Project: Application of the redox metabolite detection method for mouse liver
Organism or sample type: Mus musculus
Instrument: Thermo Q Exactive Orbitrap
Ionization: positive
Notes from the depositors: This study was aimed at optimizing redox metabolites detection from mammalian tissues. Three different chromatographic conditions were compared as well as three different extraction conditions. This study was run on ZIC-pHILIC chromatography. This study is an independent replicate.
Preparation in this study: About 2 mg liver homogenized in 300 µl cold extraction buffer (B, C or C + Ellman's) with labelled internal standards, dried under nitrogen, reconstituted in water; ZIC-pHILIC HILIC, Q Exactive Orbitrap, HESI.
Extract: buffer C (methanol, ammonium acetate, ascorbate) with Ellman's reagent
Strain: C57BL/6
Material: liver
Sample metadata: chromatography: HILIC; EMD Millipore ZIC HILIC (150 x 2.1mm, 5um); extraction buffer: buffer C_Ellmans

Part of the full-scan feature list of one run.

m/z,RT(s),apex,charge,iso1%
164.136,727,2.3e4,-,-
708.488,727,2.2e4,-,-
220.178,727,2.2e4,-,-
193.159,727,2.0e4,-,-
296.985,729,8.6e4,-,-
278.974,729,7.4e4,-,-
679.899,729,6.5e4,-,-
301.955,729,4.3e4,-,-
349.929,729,4.0e4,-,-
117.102,729,2.8e4,-,-
476.935,729,2.8e4,-,-
318.967,731,1.5e5,-,-
499.951,731,9.6e4,-,-
261.121,731,5.3e4,-,-
295.951,731,5.2e4,-,-
685.916,731,4.3e4,-,-
169.122,731,3.6e4,-,-
482.939,731,2.8e4,-,-
198.113,731,2.7e4,-,-
127.112,731,2.5e4,-,-
564.888,731,2.5e4,-,-
186.185,731,2.4e4,-,-
380.337,731,2.4e4,-,-
178.131,731,2.3e4,-,-
181.122,731,2.1e4,-,-
141.066,731,2.1e4,-,-
230.175,731,2.0e4,-,-
364.136,731,1.8e4,-,-
156.102,731,1.8e4,-,-
284.991,733,1.0e5,-,-
414.006,733,9.9e4,-,-
498.917,733,6.4e4,-,-
606.084,733,5.6e4,-,-
483.973,733,5.3e4,-,-
169.134,733,4.3e4,-,-
640.045,733,3.9e4,-,-
139.112,733,3.5e4,-,-
277.940,733,3.3e4,-,-
361.028,733,3.2e4,-,-
445.120,733,2.8e4,-,-
224.084,733,2.2e4,-,-
278.269,733,2.1e4,-,-
191.128,733,1.8e4,-,-
464.081,736,4.4e4,-,-
245.961,736,3.6e4,-,-
157.122,736,2.3e4,-,-
367.927,736,2.1e4,-,-
220.178,736,1.9e4,-,-
220.133,736,1.8e4,-,-
476.322,736,1.7e4,-,-
283.957,738,1.6e5,-,-
383.905,738,5.8e4,-,-
384.939,738,5.3e4,-,-
206.067,738,2.8e4,-,-
280.162,738,2.8e4,-,-
570.457,738,2.2e4,-,-
159.065,738,1.9e4,-,-
460.269,738,1.9e4,-,-
327.253,740,3.6e4,-,-
173.165,740,3.5e4,-,-
372.066,740,3.3e4,-,-
449.366,740,3.2e4,-,-
178.123,740,2.9e4,-,-
166.108,740,2.8e4,-,-
178.036,740,2.7e4,-,-
179.064,740,2.6e4,-,-
457.158,740,2.6e4,-,-
158.118,740,2.6e4,-,-
239.103,740,2.1e4,-,-
222.113,740,2.0e4,-,-
122.060,740,2.0e4,-,-
317.150,740,1.8e4,-,-
425.287,740,1.7e4,-,-
250.188,742,3.5e4,-,-
468.389,742,3.2e4,-,-
127.075,742,2.8e4,-,-
117.139,742,2.6e4,-,-
74.098,742,2.6e4,-,-
170.118,742,2.5e4,-,-
116.107,742,2.4e4,-,-
708.488,742,2.0e4,-,-
448.349,742,1.8e4,-,-
201.160,742,1.6e4,-,-
358.980,744,3.3e4,-,-
758.220,744,3.3e4,-,-
148.025,744,3.3e4,-,-
361.366,744,2.4e4,-,-
332.005,744,2.3e4,-,-
193.159,744,2.2e4,-,-
181.122,744,2.2e4,-,-
247.227,744,1.9e4,-,-
685.202,744,1.9e4,-,-
232.170,747,3.3e4,-,-
101.060,747,3.0e4,-,-
141.066,747,2.5e4,-,-
142.086,747,2.1e4,-,-
493.350,749,3.4e4,-,-
621.441,749,3.0e4,-,-
107.070,749,2.5e4,-,-
488.301,749,2.4e4,-,-
214.032,749,2.3e4,-,-
217.107,749,2.3e4,-,-
612.181,749,1.9e4,-,-
96.044,749,1.8e4,-,-
226.904,749,1.8e4,-,-
403.305,751,3.7e4,-,-
239.932,751,3.6e4,-,-
252.123,751,3.1e4,-,-
394.352,751,3.0e4,-,-
202.069,751,3.0e4,-,-
237.170,751,2.6e4,-,-
162.113,751,2.4e4,-,-
253.180,751,2.4e4,-,-
178.131,751,2.3e4,-,-
203.007,751,1.9e4,-,-
218.984,753,3.6e4,-,-
118.069,753,2.7e4,-,-
445.120,753,2.1e4,-,-
457.158,753,2.0e4,-,-
126.103,753,1.9e4,-,-
127.112,753,1.7e4,-,-
472.339,753,1.7e4,-,-
164.930,755,9.0e4,-,-
299.190,755,3.1e4,-,-
261.121,755,3.0e4,-,-
357.283,755,2.6e4,-,-
211.169,755,2.3e4,-,-
115.123,755,2.1e4,-,-
164.128,758,5.1e4,-,-
220.920,758,2.8e4,-,-
120.044,758,2.2e4,-,-
185.092,758,2.2e4,-,-
230.175,758,2.2e4,-,-
218.949,758,2.0e4,-,-
90.055,758,1.8e4,-,-
265.180,760,3.1e4,-,-
226.159,760,3.0e4,-,-
570.456,760,2.7e4,-,-
375.937,760,2.2e4,-,-
131.086,760,2.1e4,-,-
156.991,760,1.9e4,-,-
101.060,762,2.7e4,-,-
332.999,762,2.5e4,-,-
148.061,762,1.7e4,-,-
238.898,764,3.1e4,-,-
195.974,764,2.9e4,-,-
225.196,764,2.7e4,-,-
222.113,764,2.7e4,-,-
153.128,764,2.7e4,-,-
108.044,764,1.9e4,-,-
104.107,764,1.9e4,-,-
162.929,766,1.2e5,-,-
217.950,766,4.5e4,-,-
180.045,766,3.4e4,-,-
229.236,766,3.3e4,-,-
374.063,766,3.0e4,-,-
238.180,766,3.0e4,-,-
173.154,766,2.8e4,-,-
122.060,766,2.6e4,-,-
142.086,766,2.3e4,-,-
274.944,766,2.2e4,-,-
274.994,766,2.0e4,-,-
141.066,766,2.0e4,-,-
266.915,766,1.8e4,-,-
322.910,768,2.5e4,-,-
239.128,768,2.5e4,-,-
116.002,768,2.3e4,-,-
460.269,768,2.2e4,-,-
170.925,768,1.9e4,-,-
189.149,768,1.8e4,-,-
198.906,768,1.7e4,-,-
149.060,771,4.4e4,-,-
117.074,771,3.7e4,-,-
217.054,771,2.6e4,-,-
211.952,771,2.4e4,-,-
468.389,771,2.3e4,-,-
197.154,771,1.9e4,-,-
183.102,773,2.9e4,-,-
218.896,773,2.9e4,-,-
445.120,773,2.8e4,-,-
177.091,773,2.6e4,-,-
357.283,773,2.4e4,-,-
132.102,775,3.8e4,-,-
155.079,775,3.6e4,-,-
90.091,775,3.2e4,-,-
179.064,775,3.0e4,-,-
244.933,775,2.8e4,-,-
424.363,775,2.7e4,-,-
417.040,775,2.3e4,-,-
362.211,775,2.2e4,-,-
220.178,775,1.8e4,-,-
759.221,775,1.7e4,-,-
191.139,777,8.9e4,-,-
209.154,777,4.3e4,-,-
177.061,777,4.1e4,-,-
154.086,777,3.7e4,-,-
444.332,777,3.4e4,-,-
708.488,777,3.3e4,-,-
174.992,777,3.2e4,-,-
570.457,777,3.0e4,-,-
